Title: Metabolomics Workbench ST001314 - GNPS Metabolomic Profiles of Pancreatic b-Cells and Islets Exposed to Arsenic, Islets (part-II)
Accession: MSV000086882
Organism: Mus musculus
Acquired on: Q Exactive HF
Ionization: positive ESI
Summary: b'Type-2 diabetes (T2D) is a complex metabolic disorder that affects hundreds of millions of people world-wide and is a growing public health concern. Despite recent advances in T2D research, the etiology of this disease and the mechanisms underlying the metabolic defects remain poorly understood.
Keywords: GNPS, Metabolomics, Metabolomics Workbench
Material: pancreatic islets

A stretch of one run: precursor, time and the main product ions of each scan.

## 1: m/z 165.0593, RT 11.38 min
84.9597 | 100%
102.9702 | 15%
120.0200 | 12%
106.9638 | 11%
104.9480 | 11%
134.9965 | 7%
116.9858 | 7%
121.0165 | 6%
120.9809 | 5%
91.9393 | 3%
105.9648 | 3%
138.0304 | 3%
104.9634 | 3%
152.9692 | 2%

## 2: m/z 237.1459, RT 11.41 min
237.1479 | 100%
222.9748 | 19%
192.9643 | 11%
208.9611 | 9%
190.9971 | 8%
205.0126 | 7%
204.9653 | 7%
84.9597 | 7%
190.9520 | 5%
90.9768 | 4%
179.1074 | 4%
163.0022 | 4%
206.9806 | 3%
174.9540 | 3%
125.0959 | 3%
209.0031 | 2%
223.0201 | 2%
218.9835 | 2%
177.0904 | 2%
217.8795 | 2%
144.9917 | 2%
172.9878 | 1%

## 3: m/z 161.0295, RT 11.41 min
115.0146 | 100%
129.0302 | 98%
127.0345 | 43%
132.9587 | 20%
133.0247 | 18%
96.9375 | 17%
146.9718 | 16%
113.0189 | 15%
114.9481 | 12%
147.0411 | 12%
159.0126 | 10%
147.0172 | 9%
119.0189 | 6%
97.0041 | 4%
133.0628 | 3%
88.0218 | 3%
116.9658 | 3%
119.9511 | 3%
116.0527 | 3%
121.9505 | 2%
128.9648 | 2%
146.9930 | 2%

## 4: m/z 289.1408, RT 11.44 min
257.1138 | 100%
289.1386 | 85%
242.9286 | 48%
90.9766 | 47%
161.0597 | 47%
220.9355 | 23%
260.9376 | 12%
84.9596 | 10%
173.0572 | 7%
258.1157 | 6%
187.0740 | 6%
275.1148 | 6%
256.9424 | 6%
243.1333 | 5%
214.9317 | 5%
200.9162 | 4%
224.9178 | 4%
274.9508 | 4%
243.0865 | 4%
216.9131 | 3%
243.9274 | 3%
234.9241 | 3%

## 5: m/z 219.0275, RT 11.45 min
205.0115 | 100%
190.9943 | 19%
175.0013 | 18%
186.9999 | 15%
219.0295 | 13%
84.9600 | 8%
141.0006 | 6%
203.1437 | 5%
156.9914 | 4%
149.0964 | 3%
173.0140 | 3%
189.0146 | 3%
172.9839 | 3%
191.0579 | 2%
160.9860 | 2%
159.1171 | 2%

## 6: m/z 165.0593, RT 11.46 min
84.9596 | 100%
102.9701 | 16%
120.0200 | 12%
106.9636 | 11%
104.9479 | 11%
134.9964 | 7%
116.9857 | 7%
121.0164 | 6%
120.9808 | 5%
104.9633 | 3%
105.9648 | 3%
138.0305 | 3%
152.9693 | 3%
91.9390 | 3%
125.0389 | 2%
119.0189 | 2%

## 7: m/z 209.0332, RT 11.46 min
84.9596 | 100%
162.9985 | 29%
102.9702 | 15%
144.9898 | 9%
177.0086 | 6%
98.9866 | 5%
181.0052 | 4%
120.9807 | 3%
100.9585 | 3%
116.9974 | 3%
149.0107 | 2%
162.9593 | 2%

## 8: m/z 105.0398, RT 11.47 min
88.0758 | 100%
70.0652 | 63%
60.0445 | 15%
53.0389 | 8%

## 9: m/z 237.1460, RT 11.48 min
237.1496 | 100%
222.9741 | 40%
192.9631 | 23%
190.9958 | 22%
208.9606 | 19%
204.9648 | 15%
205.0120 | 14%
84.9601 | 14%
90.9766 | 13%
174.9536 | 9%
190.9515 | 8%
179.1071 | 8%
206.9796 | 7%
163.0008 | 5%
219.1370 | 4%
144.9919 | 4%
209.0014 | 4%
177.0087 | 4%
125.0969 | 3%
223.9762 | 3%
107.0864 | 3%
137.0958 | 3%

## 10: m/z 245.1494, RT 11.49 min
245.1496 | 100%
183.9120 | 35%
217.9538 | 23%
201.9220 | 20%
231.9685 | 13%
213.9587 | 12%
199.9433 | 12%
157.0964 | 9%
203.9382 | 8%
198.9849 | 7%
231.0499 | 5%
219.9319 | 5%
185.9269 | 4%
217.0336 | 4%
84.9594 | 3%
186.9366 | 3%
168.9240 | 3%
55.9345 | 2%
213.0028 | 2%
213.0423 | 2%
199.0237 | 2%
187.0199 | 1%

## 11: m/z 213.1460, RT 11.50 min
84.9597 | 100%
198.9870 | 79%
141.0008 | 62%
158.0266 | 55%
88.9524 | 46%
168.9734 | 45%
88.0756 | 38%
83.0214 | 37%
134.9965 | 32%
182.9908 | 23%
102.9704 | 16%
53.0390 | 15%
116.9858 | 15%
184.9718 | 13%
130.9066 | 13%
183.9108 | 11%
95.0495 | 11%
159.0138 | 10%
195.1382 | 9%
166.9885 | 9%
201.9243 | 8%
181.9686 | 7%

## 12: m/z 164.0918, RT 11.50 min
104.9632 | 100%
119.0188 | 73%
99.9350 | 52%
117.9457 | 49%
88.9683 | 39%
132.9581 | 30%
101.0082 | 25%
150.9686 | 24%
90.9476 | 23%
72.9370 | 22%
74.9527 | 20%
131.9613 | 18%
105.9346 | 17%
122.9738 | 16%
118.9426 | 16%
135.9566 | 12%
149.9727 | 12%
87.9715 | 12%
68.9821 | 11%
56.9424 | 11%
86.9527 | 10%
86.9925 | 9%

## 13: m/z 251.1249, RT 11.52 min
206.9797 | 100%
236.9905 | 69%
98.9842 | 42%
188.9691 | 36%
218.9814 | 36%
205.0093 | 28%
219.0556 | 16%
192.9646 | 14%
84.9596 | 11%
174.9543 | 10%
219.1353 | 9%
220.9968 | 8%
207.9805 | 8%
208.9554 | 7%
174.9911 | 7%
187.0007 | 7%
237.9892 | 5%
236.9382 | 5%
204.9293 | 5%
202.9835 | 5%
222.9776 | 4%
189.9710 | 4%

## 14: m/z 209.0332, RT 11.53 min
84.9596 | 100%
162.9988 | 28%
102.9701 | 14%
144.9904 | 11%
98.9866 | 6%
177.0081 | 5%
181.0047 | 4%
100.9583 | 3%
120.9808 | 3%
116.9976 | 3%
149.0116 | 2%
162.9599 | 2%

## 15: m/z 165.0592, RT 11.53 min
84.9596 | 100%
102.9701 | 15%
120.0199 | 13%
104.9481 | 12%
106.9637 | 12%
134.9963 | 7%
116.9857 | 7%
121.0163 | 6%
120.9806 | 5%
105.9648 | 3%
138.0302 | 3%
104.9635 | 3%
152.9689 | 3%
91.9391 | 3%
102.0093 | 2%
70.9801 | 2%
119.0189 | 2%
125.0392 | 2%

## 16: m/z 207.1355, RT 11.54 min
207.1368 | 100%
98.9596 | 89%
160.9604 | 80%
178.9577 | 59%
84.9597 | 56%
192.9696 | 55%
142.9497 | 38%
164.9779 | 30%
146.9669 | 29%
165.0069 | 22%
161.0108 | 11%
190.0354 | 10%
177.9570 | 10%
99.9599 | 10%
146.9930 | 9%
175.0293 | 9%
100.9906 | 9%
193.0079 | 8%
179.9554 | 8%
193.9739 | 8%
183.0198 | 8%
147.1160 | 7%

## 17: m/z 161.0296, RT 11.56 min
115.0145 | 100%
129.0302 | 99%
127.0346 | 43%
133.0248 | 21%
96.9376 | 19%
132.9585 | 18%
146.9721 | 16%
113.0188 | 15%
114.9482 | 13%
147.0407 | 12%
147.0164 | 9%
159.0135 | 8%
119.0188 | 6%
97.0041 | 4%
116.9652 | 3%
119.9511 | 3%
137.0305 | 3%
133.0642 | 3%
128.9637 | 3%
130.9434 | 3%
88.0216 | 2%
105.0033 | 2%

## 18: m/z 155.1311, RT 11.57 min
113.0188 | 100%
141.0134 | 55%
108.9590 | 12%
106.9435 | 11%
60.0809 | 11%
127.0345 | 10%
99.0032 | 10%
123.0030 | 9%
95.0082 | 6%
80.9924 | 3%
90.9031 | 3%
122.9740 | 3%
111.0230 | 2%
140.9400 | 2%

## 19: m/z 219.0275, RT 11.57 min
205.0113 | 100%
190.9936 | 17%
175.0011 | 16%
219.0296 | 14%
186.9996 | 13%
84.9593 | 7%
203.1428 | 5%
172.9870 | 4%
141.0002 | 4%
156.9898 | 4%
191.0583 | 3%
205.0556 | 3%
200.9275 | 2%
82.9450 | 2%
189.0168 | 2%
201.0176 | 2%
159.1177 | 2%
191.0308 | 2%
60.0807 | 2%
206.0118 | 2%

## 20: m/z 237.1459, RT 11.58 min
222.9744 | 100%
208.9603 | 56%
190.9960 | 56%
192.9647 | 47%
84.9598 | 38%
205.0117 | 36%
204.9646 | 29%
90.9764 | 28%
190.9515 | 23%
174.9533 | 22%
206.9799 | 19%
163.0014 | 18%
223.0509 | 15%
223.9780 | 11%
221.0956 | 11%
188.9701 | 10%
219.0827 | 10%
223.0969 | 10%
172.9841 | 9%
205.0836 | 9%
95.0849 | 8%
177.0104 | 8%

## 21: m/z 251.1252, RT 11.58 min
251.1220 | 100%
206.9791 | 21%
236.9911 | 15%
98.9840 | 9%
188.9694 | 9%
205.0091 | 7%
218.9803 | 6%
192.9640 | 3%
84.9596 | 3%
219.0502 | 2%
204.9272 | 2%
204.9678 | 2%
199.0641 | 2%
206.9392 | 2%
217.0726 | 2%
174.9549 | 2%
173.0116 | 2%
221.0705 | 1%

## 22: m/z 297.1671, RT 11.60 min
165.0479 | 100%
297.1685 | 45%
105.0699 | 14%
133.0646 | 8%
84.9596 | 6%
166.0505 | 5%
199.0643 | 5%
268.9120 | 4%
250.9028 | 3%
217.0744 | 3%
253.8650 | 3%
269.9113 | 2%
194.9115 | 2%
176.9016 | 2%

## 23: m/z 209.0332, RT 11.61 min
84.9596 | 100%
162.9985 | 27%
102.9701 | 15%
144.9904 | 10%
98.9865 | 6%
177.0088 | 5%
120.9807 | 4%
181.0063 | 4%
100.9582 | 3%
117.0005 | 3%
149.0112 | 2%
162.9595 | 2%

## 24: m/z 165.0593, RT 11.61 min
84.9596 | 100%
102.9701 | 16%
120.0200 | 14%
106.9636 | 12%
104.9482 | 12%
134.9962 | 8%
116.9857 | 7%
121.0163 | 6%
120.9806 | 6%
105.9646 | 3%
138.0305 | 3%
104.9635 | 3%
152.9693 | 3%
91.9390 | 3%
122.9585 | 2%
125.0389 | 2%
119.0185 | 2%
102.0091 | 2%
70.9802 | 2%

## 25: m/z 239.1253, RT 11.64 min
239.1231 | 100%
211.0640 | 82%
56.9650 | 53%
229.0743 | 44%
84.9596 | 21%
180.1739 | 17%
71.9519 | 15%
226.1799 | 14%
225.0794 | 10%
207.1381 | 8%
224.9705 | 8%
72.9594 | 5%
193.0521 | 4%
212.0659 | 4%
90.9758 | 4%
137.0269 | 4%
199.0634 | 3%
151.0417 | 3%
218.8217 | 3%
81.0697 | 3%
70.9798 | 3%
102.9693 | 3%

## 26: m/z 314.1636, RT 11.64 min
300.1477 | 100%
282.1369 | 38%
314.1638 | 11%
301.1496 | 5%
264.1265 | 3%
283.1364 | 2%

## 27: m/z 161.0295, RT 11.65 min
115.0146 | 100%
129.0302 | 95%
127.0346 | 43%
132.9585 | 19%
133.0249 | 19%
96.9375 | 18%
146.9720 | 16%
113.0187 | 14%
147.0410 | 12%
114.9484 | 11%
147.0161 | 10%
159.0137 | 8%
119.0189 | 7%
97.0035 | 3%
102.9479 | 3%
128.9638 | 3%
119.9506 | 3%
133.0644 | 3%
88.0212 | 3%
86.9927 | 3%
130.9437 | 3%
105.0031 | 3%

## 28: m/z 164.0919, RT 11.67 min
104.9633 | 100%
119.0189 | 70%
117.9458 | 49%
99.9350 | 46%
88.9683 | 33%
132.9582 | 30%
150.9687 | 25%
90.9476 | 24%
72.9371 | 23%
101.0082 | 21%
122.9739 | 19%
74.9527 | 18%
131.9613 | 16%
105.9347 | 16%
118.9427 | 15%
135.9566 | 13%
149.9727 | 13%
56.9424 | 11%
87.9715 | 11%
137.0292 | 10%
68.9822 | 10%
86.9528 | 9%

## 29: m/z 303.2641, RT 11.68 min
219.0907 | 100%
288.9285 | 61%
60.0810 | 54%
84.9598 | 44%
237.1001 | 39%
275.1168 | 33%
260.9339 | 24%
201.0814 | 21%
271.1224 | 19%
257.1100 | 19%
270.9164 | 18%
212.9072 | 14%
256.8957 | 14%
112.9911 | 14%
131.0022 | 12%
274.9087 | 12%
230.9109 | 11%
90.9762 | 11%
289.9196 | 9%
165.0480 | 9%
242.9239 | 9%
217.8878 | 9%

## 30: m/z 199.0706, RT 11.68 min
152.9690 | 100%
106.9637 | 87%
104.9480 | 60%
134.9583 | 26%
170.9796 | 15%
166.9848 | 13%
91.9402 | 12%
74.0962 | 10%
153.9672 | 10%
88.9529 | 8%
120.9432 | 8%
120.9795 | 8%
132.9428 | 7%
74.9375 | 7%
122.9587 | 6%
138.9534 | 6%
84.9598 | 6%
92.9481 | 5%
150.9534 | 5%
135.9566 | 4%
75.9456 | 4%
124.9743 | 4%

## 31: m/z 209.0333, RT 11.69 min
84.9596 | 100%
162.9973 | 27%
102.9701 | 15%
144.9901 | 10%
98.9865 | 5%
177.0080 | 5%
181.0083 | 4%
120.9808 | 3%
100.9582 | 3%
149.0112 | 3%
116.9978 | 2%
162.9593 | 2%

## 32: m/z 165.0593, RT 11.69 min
84.9596 | 100%
102.9702 | 15%
120.0200 | 14%
106.9637 | 13%
104.9482 | 12%
116.9857 | 8%
134.9963 | 7%
121.0165 | 6%
120.9807 | 5%
138.0305 | 3%
104.9636 | 3%
91.9391 | 3%
105.9648 | 3%
152.9693 | 3%
102.0093 | 2%
119.0188 | 2%
70.9802 | 2%
122.9585 | 2%
125.0389 | 2%

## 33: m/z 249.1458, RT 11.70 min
249.1479 | 100%
217.1201 | 57%
220.9054 | 34%
202.8960 | 9%
203.0221 | 9%
174.9015 | 8%
84.9594 | 7%
192.9126 | 6%
238.9186 | 6%
204.9871 | 5%
210.9215 | 4%
221.0336 | 4%
190.1255 | 3%
156.8923 | 3%
235.0035 | 3%
202.9853 | 3%
149.0614 | 3%
185.0151 | 3%
205.9827 | 3%
216.9491 | 2%
133.0172 | 2%
60.0802 | 2%

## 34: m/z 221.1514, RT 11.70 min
221.1515 | 100%
90.9766 | 45%
106.0861 | 14%
84.9596 | 13%
192.9866 | 5%
175.0284 | 5%
207.0083 | 4%
203.0618 | 3%
163.1128 | 3%
102.9699 | 2%
193.9861 | 2%
174.9942 | 2%
163.0283 | 2%
172.1173 | 2%
161.0118 | 2%
206.9332 | 2%
190.0334 | 2%
116.0525 | 2%
100.9909 | 1%
161.0977 | 1%
162.0092 | 1%
87.0454 | 1%

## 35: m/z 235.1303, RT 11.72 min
207.0537 | 100%
235.1301 | 79%
163.0277 | 43%
189.0428 | 36%
119.0016 | 15%
100.9909 | 14%
145.0163 | 13%
179.1063 | 7%
84.9594 | 7%
181.0390 | 6%
220.9828 | 5%
203.0613 | 4%
189.0055 | 4%
208.0559 | 3%
90.9761 | 3%
172.1146 | 3%
221.0700 | 3%
193.0001 | 3%
137.0113 | 3%
57.0701 | 3%
124.9921 | 3%
221.0286 | 3%

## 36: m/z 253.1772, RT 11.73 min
221.1514 | 100%
224.9370 | 22%
206.9279 | 19%
98.9841 | 16%
84.9596 | 15%
238.9449 | 13%
90.9766 | 10%
160.9233 | 8%
188.9183 | 6%
208.9765 | 5%
238.9921 | 4%
221.1037 | 4%
222.1549 | 4%
220.9385 | 4%
178.9335 | 3%
207.0141 | 3%
240.9370 | 2%
148.1328 | 2%

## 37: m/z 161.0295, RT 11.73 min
115.0145 | 100%
129.0302 | 99%
127.0345 | 44%
132.9584 | 19%
133.0248 | 19%
96.9375 | 17%
146.9719 | 16%
113.0188 | 13%
147.0407 | 13%
114.9483 | 12%
159.0134 | 9%
147.0166 | 8%
119.0153 | 6%
119.9511 | 4%
97.0039 | 4%
133.0612 | 3%
128.9636 | 3%
119.0327 | 3%
102.9474 | 2%
116.9652 | 2%
83.9297 | 2%
88.0216 | 2%

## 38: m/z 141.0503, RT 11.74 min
127.0346 | 100%
113.0189 | 86%
96.9624 | 10%
95.0084 | 8%
99.0035 | 6%
75.1004 | 5%
116.9673 | 4%

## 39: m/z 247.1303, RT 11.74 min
247.1282 | 100%
232.9268 | 53%
158.9279 | 29%
84.9596 | 25%
204.9333 | 23%
219.0272 | 23%
233.0443 | 21%
176.9382 | 17%
182.9030 | 15%
184.9121 | 13%
189.0172 | 12%
200.9478 | 9%
186.9260 | 9%
203.0312 | 7%
202.9228 | 7%
183.9117 | 7%
218.9496 | 7%
232.9728 | 6%
222.9419 | 6%
214.9161 | 6%
214.9609 | 6%
218.9874 | 6%

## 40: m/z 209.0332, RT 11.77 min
84.9596 | 100%
162.9978 | 27%
102.9701 | 15%
144.9902 | 11%
98.9867 | 6%
177.0083 | 5%
117.0004 | 3%
100.9584 | 3%
181.0056 | 3%
120.9809 | 3%
149.0115 | 2%
162.9592 | 2%
101.9855 | 2%

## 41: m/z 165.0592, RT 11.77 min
84.9596 | 100%
102.9701 | 15%
120.0200 | 14%
106.9636 | 13%
104.9481 | 13%
134.9964 | 7%
121.0164 | 7%
116.9858 | 7%
120.9807 | 5%
105.9649 | 3%
138.0302 | 3%
104.9635 | 3%
91.9390 | 3%
152.9692 | 3%
102.0093 | 2%
125.0388 | 2%
119.0188 | 2%
70.9801 | 2%
122.9586 | 2%

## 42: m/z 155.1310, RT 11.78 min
113.0188 | 100%
141.0134 | 54%
106.9435 | 14%
108.9589 | 13%
60.0809 | 12%
127.0344 | 10%
99.0032 | 9%
123.0030 | 9%
95.0083 | 6%
90.9036 | 4%
80.9927 | 4%
122.9746 | 3%
140.9416 | 2%
124.9536 | 2%
111.0233 | 2%

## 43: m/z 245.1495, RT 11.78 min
245.1502 | 100%
183.9119 | 31%
217.9539 | 18%
201.9223 | 15%
157.0974 | 11%
213.9588 | 9%
199.9433 | 9%
231.9686 | 9%
203.9379 | 7%
231.0497 | 6%
198.9846 | 5%
84.9593 | 4%
185.9273 | 3%
219.9310 | 3%
217.0328 | 3%
227.1836 | 2%
168.9261 | 2%
186.9355 | 2%
213.0417 | 2%
230.9563 | 2%
55.9346 | 2%
212.9455 | 2%

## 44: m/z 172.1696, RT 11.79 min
159.0129 | 100%
158.0170 | 14%
130.9817 | 13%
172.1698 | 10%
96.9626 | 9%
116.9661 | 9%
144.9973 | 8%
156.9972 | 6%
80.9450 | 5%
158.9633 | 3%
112.9669 | 3%
141.0022 | 2%
159.9844 | 2%
98.9544 | 2%

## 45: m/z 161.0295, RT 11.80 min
115.0145 | 100%
129.0302 | 95%
127.0345 | 42%
133.0249 | 18%
96.9376 | 18%
146.9721 | 16%
132.9585 | 16%
113.0189 | 15%
114.9481 | 12%
147.0410 | 12%
147.0167 | 9%
159.0125 | 7%
119.0158 | 6%
97.0041 | 4%
119.9509 | 3%
105.0029 | 3%
116.9650 | 3%
88.0215 | 2%
128.9639 | 2%
137.0291 | 2%
133.0648 | 2%
83.9297 | 2%

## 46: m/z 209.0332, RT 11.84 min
84.9597 | 100%
162.9982 | 27%
102.9702 | 16%
144.9902 | 10%
98.9867 | 6%
177.0092 | 5%
181.0072 | 4%
120.9810 | 4%
100.9583 | 3%
116.9976 | 3%
149.0120 | 2%
162.9594 | 2%

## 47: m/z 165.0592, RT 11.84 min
84.9597 | 100%
120.0201 | 15%
102.9703 | 14%
106.9637 | 13%
104.9482 | 13%
134.9964 | 7%
121.0165 | 7%
116.9859 | 7%
120.9808 | 5%
138.0307 | 3%
105.9649 | 3%
91.9390 | 3%
104.9636 | 3%
152.9694 | 3%
70.9801 | 2%
102.0093 | 2%
119.0190 | 2%
122.9587 | 2%
125.0390 | 2%

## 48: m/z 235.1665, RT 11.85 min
235.1704 | 100%
207.0540 | 65%
189.0436 | 29%
163.0273 | 28%
100.9910 | 11%
145.0168 | 9%
119.0019 | 9%
84.9592 | 6%
181.0381 | 5%
207.0096 | 3%
179.1062 | 3%
56.9651 | 3%
221.0293 | 3%
57.0702 | 3%
225.0659 | 3%
90.9766 | 3%
163.0748 | 2%
172.1157 | 2%
137.0108 | 2%
189.0092 | 2%
208.0584 | 2%
189.0839 | 2%

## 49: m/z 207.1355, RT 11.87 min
207.1365 | 100%
98.9596 | 83%
160.9608 | 68%
84.9597 | 60%
178.9566 | 50%
192.9687 | 47%
142.9500 | 35%
164.9778 | 29%
146.9677 | 22%
165.0074 | 17%
193.9722 | 16%
146.9949 | 11%
179.9568 | 11%
161.0108 | 10%
128.9567 | 10%
100.9911 | 9%
183.0184 | 9%
175.0269 | 9%
128.9855 | 7%
147.1168 | 7%
147.0804 | 7%
145.9597 | 7%

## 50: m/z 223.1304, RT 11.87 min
223.1319 | 100%
177.9636 | 57%
163.9771 | 48%
145.9662 | 46%
149.0232 | 37%
84.9597 | 36%
163.0290 | 25%
191.0227 | 23%
177.9945 | 20%
127.9565 | 17%
159.9827 | 16%
195.9777 | 15%
149.9624 | 15%
191.1048 | 15%
90.9481 | 15%
181.9886 | 14%
191.9810 | 12%
105.9351 | 12%
162.9953 | 11%
167.9719 | 10%
177.0548 | 10%
218.8611 | 10%

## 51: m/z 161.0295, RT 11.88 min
115.0145 | 100%
129.0301 | 96%
127.0344 | 44%
133.0247 | 19%
96.9376 | 17%
146.9720 | 15%
132.9583 | 15%
113.0187 | 14%
147.0406 | 12%
114.9480 | 10%
147.0167 | 9%
159.0134 | 6%
119.0154 | 5%
97.0036 | 4%
119.9506 | 3%
128.9642 | 3%
88.0213 | 3%
130.9432 | 2%
102.9480 | 2%
116.9651 | 2%
119.0326 | 2%
105.0033 | 2%

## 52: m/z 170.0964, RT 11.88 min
157.0177 | 100%
170.0978 | 54%
88.9525 | 21%
128.9865 | 13%
89.0709 | 10%
74.9309 | 10%
114.9707 | 9%
143.0013 | 7%
108.9412 | 7%
110.9569 | 6%
155.0018 | 6%
78.9497 | 6%
72.0444 | 5%
124.9699 | 4%
106.9610 | 4%
107.9446 | 4%
109.9602 | 4%
92.0496 | 3%
93.0575 | 2%
96.9601 | 2%
87.9557 | 2%
108.9591 | 2%

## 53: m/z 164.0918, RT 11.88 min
104.9633 | 100%
119.0188 | 77%
99.9350 | 55%
117.9457 | 52%
88.9683 | 39%
132.9582 | 31%
101.0082 | 27%
150.9688 | 24%
90.9476 | 23%
72.9371 | 23%
74.9527 | 20%
131.9613 | 19%
105.9347 | 17%
118.9425 | 16%
122.9738 | 16%
149.9728 | 13%
135.9565 | 12%
68.9822 | 12%
56.9424 | 12%
87.9715 | 12%
86.9528 | 11%
86.9927 | 10%

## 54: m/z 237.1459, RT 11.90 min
237.1494 | 100%
222.9743 | 31%
190.9960 | 21%
208.9626 | 19%
192.9641 | 18%
90.9766 | 13%
84.9600 | 11%
205.0108 | 11%
190.9516 | 11%
204.9643 | 8%
163.0012 | 7%
174.9548 | 5%
206.9785 | 5%
179.1079 | 5%
125.0963 | 3%
188.9701 | 3%
116.0522 | 3%
144.9918 | 2%
177.1234 | 2%
71.0502 | 2%
73.9854 | 2%

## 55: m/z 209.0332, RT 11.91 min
84.9596 | 100%
162.9981 | 27%
102.9701 | 13%
144.9899 | 11%
98.9865 | 6%
177.0091 | 5%
181.0049 | 3%
100.9582 | 3%
120.9805 | 3%
116.9977 | 3%
149.0117 | 2%

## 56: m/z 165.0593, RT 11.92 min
84.9597 | 100%
102.9702 | 15%
120.0200 | 15%
106.9637 | 14%
104.9482 | 13%
134.9965 | 7%
121.0165 | 7%
116.9858 | 7%
120.9808 | 5%
138.0305 | 4%
91.9392 | 4%
105.9651 | 3%
104.9636 | 3%
152.9700 | 3%
102.0093 | 3%
119.0190 | 2%
70.9802 | 2%
122.9588 | 2%
125.0389 | 2%
106.0042 | 2%

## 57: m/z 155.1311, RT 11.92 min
113.0188 | 100%
141.0134 | 56%
60.0809 | 15%
108.9589 | 14%
106.9433 | 14%
127.0344 | 10%
99.0033 | 10%
123.0031 | 9%
95.0081 | 7%
80.9927 | 3%
122.9739 | 3%
90.9032 | 3%
140.9419 | 3%
111.0235 | 2%
124.9542 | 2%

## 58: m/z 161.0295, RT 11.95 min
115.0144 | 100%
129.0301 | 94%
127.0344 | 41%
133.0249 | 18%
96.9376 | 17%
132.9582 | 15%
146.9723 | 15%
113.0188 | 15%
114.9483 | 11%
147.0410 | 10%
147.0170 | 9%
159.0129 | 7%
119.0188 | 5%
97.0033 | 4%
137.0299 | 3%
133.0649 | 3%
130.9431 | 3%
128.9638 | 3%
102.9481 | 3%
88.0215 | 2%
103.9392 | 2%
95.0088 | 2%

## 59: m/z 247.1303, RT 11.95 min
247.1292 | 100%
219.0901 | 18%
232.9267 | 18%
158.9273 | 10%
84.9596 | 9%
237.1012 | 8%
204.9327 | 8%
233.0412 | 6%
219.0253 | 6%
182.9021 | 5%
189.0170 | 4%
184.9120 | 4%
176.9372 | 4%
186.9240 | 3%
149.0588 | 3%
200.9463 | 3%
229.1013 | 3%
222.9438 | 3%
203.0307 | 2%
232.9734 | 2%
202.9225 | 2%
155.0156 | 2%

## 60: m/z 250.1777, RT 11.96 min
206.9793 | 100%
236.9906 | 67%
98.9838 | 57%
218.9821 | 40%
188.9696 | 39%
205.0070 | 34%
218.1214 | 32%
221.9095 | 19%
205.9845 | 17%
84.9597 | 16%
220.9970 | 13%
204.9684 | 12%
235.9959 | 9%
218.0293 | 9%
219.0525 | 9%
192.9634 | 8%
174.9526 | 8%
235.9475 | 8%
218.0827 | 7%
